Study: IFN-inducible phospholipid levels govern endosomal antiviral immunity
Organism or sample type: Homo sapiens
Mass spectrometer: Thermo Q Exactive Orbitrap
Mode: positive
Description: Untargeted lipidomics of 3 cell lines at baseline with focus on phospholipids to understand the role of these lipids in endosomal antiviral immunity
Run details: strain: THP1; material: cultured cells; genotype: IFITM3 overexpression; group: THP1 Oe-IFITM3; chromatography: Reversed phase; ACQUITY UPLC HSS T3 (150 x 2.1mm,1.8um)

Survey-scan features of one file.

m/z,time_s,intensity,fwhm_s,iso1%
631.527,644,5.1e4,5,61
596.597,644,4.0e4,3,-
694.635,644,3.5e4,11,-
197.197,644,3.1e4,25,-
1456.022,644,2.6e4,10,-
1431.013,644,2.4e4,4,-
290.269,644,1.7e4,5,-
669.577,644,3.1e5,5,47
664.588,644,2.8e5,10,45
633.506,644,1.0e5,5,-
1473.047,644,7.2e4,12,72
698.629,644,6.8e4,5,-
988.765,644,6.5e4,5,62
712.644,644,6.4e4,5,-
411.346,644,4.6e4,4,-
669.543,644,4.0e4,5,-
591.534,644,4.0e4,6,-
640.623,644,3.1e4,3,-
667.600,644,2.2e4,3,-
857.636,644,2.0e4,7,-
652.587,645,1.0e5,5,-
1164.834,645,8.0e4,5,75
155.149,645,7.9e4,41,-
540.535,645,4.9e4,4,-
178.050,645,2.2e4,54,-
217.111,645,1.8e4,6,-
780.588,646,1.7e5,7,43
634.613,646,7.2e4,7,42
224.026,646,5.9e4,73,-
622.577,646,3.1e4,5,-
567.535,646,2.9e4,4,-
608.598,646,2.9e4,3,-
199.039,646,2.2e4,5,-
860.693,646,2.0e4,4,-
834.636,647,2.3e5,10,47
838.714,647,1.1e5,5,60
593.598,647,5.5e4,4,-
758.221,647,4.8e4,3,-
894.693,647,4.6e4,24,63
892.678,647,3.6e4,29,-
1457.028,647,2.6e4,5,-
820.703,647,2.1e4,4,-
632.633,647,2.1e5,5,47
264.268,647,1.6e5,5,-
654.567,647,1.3e5,5,52
698.255,647,1.0e5,3,-
651.648,647,1.0e5,5,-
690.602,647,3.2e4,5,-
919.655,647,3.1e4,3,-
860.652,649,9.0e4,8,54
856.677,649,2.5e4,10,-
270.315,649,2.4e4,22,-
274.274,649,2.2e4,103,-
183.177,649,1.9e4,12,-
679.431,649,1.4e5,3,41
692.654,649,1.1e5,4,50
714.624,649,5.9e4,10,40
680.582,649,5.5e4,7,43
674.556,649,3.7e4,7,-
401.341,649,2.2e4,9,-
255.232,649,1.8e4,5,-
810.636,650,2.3e5,10,56
619.527,650,1.8e5,5,39
684.650,650,8.7e4,6,59
642.566,650,4.7e4,9,34
577.517,651,2.0e5,5,35
1002.781,651,1.2e5,5,59
623.560,651,1.1e5,3,-
681.613,651,8.2e4,5,-
661.516,651,6.2e4,5,-
827.668,651,3.4e4,17,-
558.488,651,2.9e4,3,-
935.612,651,2.2e4,8,-
244.034,651,1.6e4,13,-
841.715,652,2.4e5,10,51
828.646,652,1.1e5,12,54
801.654,652,4.7e4,8,-
697.596,652,4.5e4,6,-
654.639,652,4.1e4,5,-
672.592,652,3.9e4,5,-
367.320,652,3.4e4,3,-
522.597,652,3.0e4,16,-
185.057,652,2.9e4,12,-
480.926,652,2.8e4,22,-
787.638,652,2.5e4,5,-
445.233,652,2.3e4,44,-
125.000,652,2.3e4,6,-
810.557,652,2.2e4,25,-
562.929,652,2.1e4,16,-
863.700,652,1.8e4,5,-
205.086,652,1.6e4,13,-
680.666,652,2.6e5,5,44
802.631,652,2.4e5,9,56
670.610,652,2.3e5,5,44
603.533,652,1.5e5,7,44
873.752,652,1.5e5,8,57
644.593,652,1.1e5,5,39
853.652,652,8.0e4,8,64
749.749,652,6.9e4,5,40
639.611,652,6.6e4,14,-
369.337,652,6.6e4,4,-
852.684,652,5.3e4,24,46
852.646,652,5.1e4,8,-
631.566,652,4.5e4,7,-
735.733,652,4.1e4,5,-
733.556,652,4.1e4,28,-
671.558,652,3.6e4,5,-
824.613,652,2.4e4,7,-
679.481,652,2.1e4,7,-
304.300,652,2.1e4,29,-
226.180,652,1.9e4,11,-
668.617,654,1.7e5,5,44
826.712,654,1.3e5,5,-
607.565,654,1.0e5,7,-
572.561,654,7.6e4,5,-
155.148,654,7.5e4,56,-
922.659,654,6.0e4,13,-
544.494,654,3.4e4,7,-
132.133,654,2.7e4,68,-
598.577,654,1.8e5,6,38
141.133,654,6.1e4,43,-
674.607,654,4.9e4,3,-
808.702,654,3.1e4,5,-
169.162,654,3.0e4,70,-
908.594,654,2.8e4,9,-
591.429,654,2.1e4,83,-
638.608,655,1.0e5,15,-
628.587,655,6.0e4,6,43
197.192,655,1.8e4,50,-
818.712,656,3.1e5,13,23
836.651,656,1.1e5,17,-
624.592,656,5.9e4,7,49
668.582,656,5.1e4,5,-
589.555,656,3.8e4,7,-
674.644,656,3.8e4,4,-
692.619,656,3.2e4,5,-
840.692,656,3.0e4,8,-
269.211,656,2.2e4,19,-
220.028,656,1.8e4,5,-
217.012,656,1.8e4,9,-
202.092,656,1.7e4,26,-
698.609,657,3.1e5,5,37
439.378,657,9.2e4,4,-
569.550,657,5.8e4,6,42
654.603,657,5.3e4,5,43
551.540,657,4.1e4,5,-
677.663,657,3.7e4,3,-
694.598,657,3.6e4,3,-
878.662,657,3.2e4,10,-
295.227,657,2.9e4,4,-
664.574,657,2.4e4,5,-
277.216,657,2.3e4,5,-
228.022,657,2.3e4,38,-
163.148,657,1.9e4,110,-
269.247,657,1.8e4,9,-
828.684,658,1.9e5,24,52
661.537,658,1.6e5,5,39
772.273,658,1.6e5,3,71
624.628,658,1.2e5,4,48
664.624,658,8.1e4,15,50
740.676,658,7.6e4,5,59
726.660,658,7.6e4,4,43
816.650,658,5.7e4,14,-
698.664,658,4.8e4,4,-
824.650,658,4.8e4,14,64
666.637,658,4.6e4,5,-
677.511,658,3.7e4,5,-
183.182,658,3.4e4,24,-
197.197,658,2.7e4,5,-
591.533,658,2.0e4,6,-
866.661,658,2.0e4,8,-
219.127,658,1.5e4,5,-
668.655,659,9.9e4,5,48
662.644,659,7.6e4,6,55
595.566,659,3.2e4,4,-
383.316,659,2.9e4,5,-
723.509,659,2.1e4,78,-
916.709,659,2.1e4,6,-
290.269,659,1.8e4,6,-
636.629,659,2.6e5,5,47
844.679,659,1.7e5,15,57
618.618,659,1.2e5,5,45
723.625,659,6.9e4,5,44
694.682,659,6.4e4,5,-
224.001,659,3.3e4,48,-
644.634,659,3.0e4,4,-
1004.766,659,1.9e4,5,-
199.039,659,1.6e4,6,-
577.554,659,1.6e4,3,-
840.729,661,2.3e5,5,-
870.694,661,2.0e5,19,57
737.618,661,8.9e4,10,54
854.699,661,8.2e4,25,-
696.592,661,7.3e4,7,-
720.687,661,6.2e4,5,50
836.691,661,5.2e4,3,-
822.717,661,3.8e4,4,64
558.510,661,3.1e4,8,-
819.669,661,2.5e4,12,-
834.717,661,2.4e4,12,-
